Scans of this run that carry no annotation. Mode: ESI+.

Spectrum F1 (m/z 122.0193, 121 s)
mz = 60.9870 | intensity = 4; mz = 78.9973 | intensity = 6; mz = 79.0545 | intensity = 1; mz = 80.0496 | intensity = 1; mz = 80.9451 | intensity = 3; mz = 95.0492 | intensity = 1; mz = 97.0077 | intensity = 18; mz = 99.0033 | intensity = 4; mz = 100.0246 | intensity = 2; mz = 104.0085 | intensity = 4; mz = 116.9661 | intensity = 4; mz = 120.0240 | intensity = 2; mz = 122.0193 | intensity = 100

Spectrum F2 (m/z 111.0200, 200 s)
mz = 69.0450 | intensity = 4; mz = 69.9343 | intensity = 21; mz = 70.0656 | intensity = 4; mz = 70.9421 | intensity = 100; mz = 70.9580 | intensity = 32; mz = 77.9991 | intensity = 4; mz = 78.9991 | intensity = 7; mz = 87.0042 | intensity = 33; mz = 88.0043 | intensity = 90; mz = 88.9526 | intensity = 36; mz = 88.9686 | intensity = 6; mz = 89.0021 | intensity = 28; mz = 97.0094 | intensity = 26; mz = 105.0028 | intensity = 6; mz = 106.9633 | intensity = 4

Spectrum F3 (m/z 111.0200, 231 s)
mz = 69.9343 | intensity = 10; mz = 70.9421 | intensity = 28; mz = 70.9581 | intensity = 19; mz = 87.0041 | intensity = 24; mz = 88.0043 | intensity = 100; mz = 88.9525 | intensity = 9; mz = 88.9687 | intensity = 6; mz = 89.0019 | intensity = 29; mz = 97.0095 | intensity = 47; mz = 98.0074 | intensity = 7

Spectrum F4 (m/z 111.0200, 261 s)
mz = 69.9343 | intensity = 4; mz = 70.9421 | intensity = 14; mz = 70.9582 | intensity = 10; mz = 78.9993 | intensity = 3; mz = 87.0041 | intensity = 13; mz = 88.0043 | intensity = 100; mz = 88.9525 | intensity = 3; mz = 89.0021 | intensity = 21; mz = 97.0096 | intensity = 42; mz = 98.0072 | intensity = 10

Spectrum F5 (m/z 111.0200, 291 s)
mz = 70.9421 | intensity = 11; mz = 70.9582 | intensity = 6; mz = 77.9989 | intensity = 4; mz = 78.9989 | intensity = 4; mz = 87.0041 | intensity = 19; mz = 88.0043 | intensity = 100; mz = 89.0020 | intensity = 25; mz = 97.0095 | intensity = 36; mz = 98.0072 | intensity = 8

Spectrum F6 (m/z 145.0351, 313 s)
mz = 62.9295 | intensity = 15; mz = 84.9598 | intensity = 6; mz = 97.0075 | intensity = 5; mz = 103.9556 | intensity = 10; mz = 104.0089 | intensity = 4; mz = 118.9674 | intensity = 5; mz = 120.9652 | intensity = 3; mz = 121.9662 | intensity = 73; mz = 122.0192 | intensity = 100; mz = 122.9636 | intensity = 6

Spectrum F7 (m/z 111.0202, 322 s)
mz = 70.9421 | intensity = 8; mz = 70.9581 | intensity = 6; mz = 77.9989 | intensity = 4; mz = 78.9990 | intensity = 4; mz = 87.0041 | intensity = 15; mz = 88.0043 | intensity = 100; mz = 89.0019 | intensity = 25; mz = 97.0095 | intensity = 30; mz = 98.0072 | intensity = 7

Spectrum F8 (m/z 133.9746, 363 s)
mz = 59.9308 | intensity = 4; mz = 64.9277 | intensity = 10; mz = 74.9378 | intensity = 97; mz = 89.0020 | intensity = 10; mz = 90.0008 | intensity = 38; mz = 91.0009 | intensity = 11; mz = 92.9042 | intensity = 34; mz = 92.9482 | intensity = 32; mz = 98.9611 | intensity = 3; mz = 99.0063 | intensity = 11; mz = 107.0491 | intensity = 4; mz = 110.9143 | intensity = 5; mz = 115.9642 | intensity = 100; mz = 116.9718 | intensity = 14; mz = 117.9592 | intensity = 4; mz = 118.9676 | intensity = 5; mz = 119.9573 | intensity = 10; mz = 133.9750 | intensity = 12

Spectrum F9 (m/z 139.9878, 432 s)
mz = 56.9653 | intensity = 4; mz = 57.9353 | intensity = 16; mz = 74.0966 | intensity = 5; mz = 98.9613 | intensity = 10; mz = 116.9719 | intensity = 100; mz = 139.9879 | intensity = 5

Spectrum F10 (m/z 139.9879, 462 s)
mz = 57.9353 | intensity = 17; mz = 74.0967 | intensity = 5; mz = 98.9614 | intensity = 9; mz = 116.9720 | intensity = 100; mz = 139.9880 | intensity = 6

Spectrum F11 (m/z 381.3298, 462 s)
mz = 88.8840 | intensity = 5; mz = 129.0478 | intensity = 7; mz = 145.0432 | intensity = 22; mz = 151.8278 | intensity = 5; mz = 297.1361 | intensity = 5; mz = 381.3296 | intensity = 100

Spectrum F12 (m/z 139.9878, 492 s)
mz = 57.9352 | intensity = 19; mz = 74.0967 | intensity = 6; mz = 98.9613 | intensity = 10; mz = 116.9719 | intensity = 100; mz = 139.9878 | intensity = 5

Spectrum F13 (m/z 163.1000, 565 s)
mz = 54.0485 | intensity = 2; mz = 72.9375 | intensity = 18; mz = 90.9478 | intensity = 4; mz = 105.0337 | intensity = 14; mz = 113.9638 | intensity = 57; mz = 121.0766 | intensity = 3; mz = 122.0712 | intensity = 13; mz = 123.0559 | intensity = 4; mz = 123.0793 | intensity = 3; mz = 131.9745 | intensity = 14; mz = 140.0818 | intensity = 3; mz = 163.0979 | intensity = 100

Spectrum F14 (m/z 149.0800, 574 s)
mz = 75.8766 | intensity = 4; mz = 80.0499 | intensity = 5; mz = 105.0337 | intensity = 5; mz = 108.0560 | intensity = 6; mz = 121.0290 | intensity = 5; mz = 121.0765 | intensity = 5; mz = 121.1012 | intensity = 8; mz = 149.0824 | intensity = 100

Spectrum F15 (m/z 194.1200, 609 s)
mz = 58.0657 | intensity = 28; mz = 69.9414 | intensity = 4; mz = 135.0442 | intensity = 81; mz = 194.1175 | intensity = 100

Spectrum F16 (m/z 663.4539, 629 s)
mz = 57.0704 | intensity = 27; mz = 63.9242 | intensity = 5; mz = 76.0773 | intensity = 4; mz = 262.0775 | intensity = 6; mz = 327.0783 | intensity = 33; mz = 383.1418 | intensity = 39; mz = 439.2029 | intensity = 57; mz = 440.2057 | intensity = 7; mz = 495.2663 | intensity = 100; mz = 496.2679 | intensity = 8; mz = 551.3291 | intensity = 39; mz = 607.3934 | intensity = 13; mz = 635.3785 | intensity = 7

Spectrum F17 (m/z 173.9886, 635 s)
mz = 54.0277 | intensity = 41; mz = 58.0374 | intensity = 55; mz = 87.9768 | intensity = 69; mz = 88.0210 | intensity = 52; mz = 102.9872 | intensity = 57; mz = 132.0809 | intensity = 100

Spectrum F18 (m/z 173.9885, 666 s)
mz = 56.0032 | intensity = 34; mz = 87.9772 | intensity = 45; mz = 132.0810 | intensity = 100; mz = 134.9262 | intensity = 46

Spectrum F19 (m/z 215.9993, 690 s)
mz = 51.9994 | intensity = 4; mz = 58.9111 | intensity = 4; mz = 87.9770 | intensity = 100; mz = 173.9886 | intensity = 48

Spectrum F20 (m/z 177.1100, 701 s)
mz = 89.0598 | intensity = 50; mz = 135.0920 | intensity = 8; mz = 136.0869 | intensity = 14; mz = 137.0948 | intensity = 7; mz = 161.0708 | intensity = 7; mz = 177.1135 | intensity = 100

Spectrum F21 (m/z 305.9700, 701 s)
mz = 63.8862 | intensity = 5; mz = 87.9771 | intensity = 100; mz = 95.1113 | intensity = 5; mz = 152.9652 | intensity = 24; mz = 161.9113 | intensity = 6; mz = 195.9715 | intensity = 7; mz = 237.9812 | intensity = 9; mz = 247.9762 | intensity = 6

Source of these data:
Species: Mus musculus
Instrument: Q Exactive
Study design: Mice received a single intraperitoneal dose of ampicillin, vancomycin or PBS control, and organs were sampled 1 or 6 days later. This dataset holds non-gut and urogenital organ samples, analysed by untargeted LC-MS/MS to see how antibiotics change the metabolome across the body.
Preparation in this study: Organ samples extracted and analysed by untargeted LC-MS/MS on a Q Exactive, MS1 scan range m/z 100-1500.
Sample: material: blood; sex: female
Dataset: ABX 3D Mouse Plates 22-28
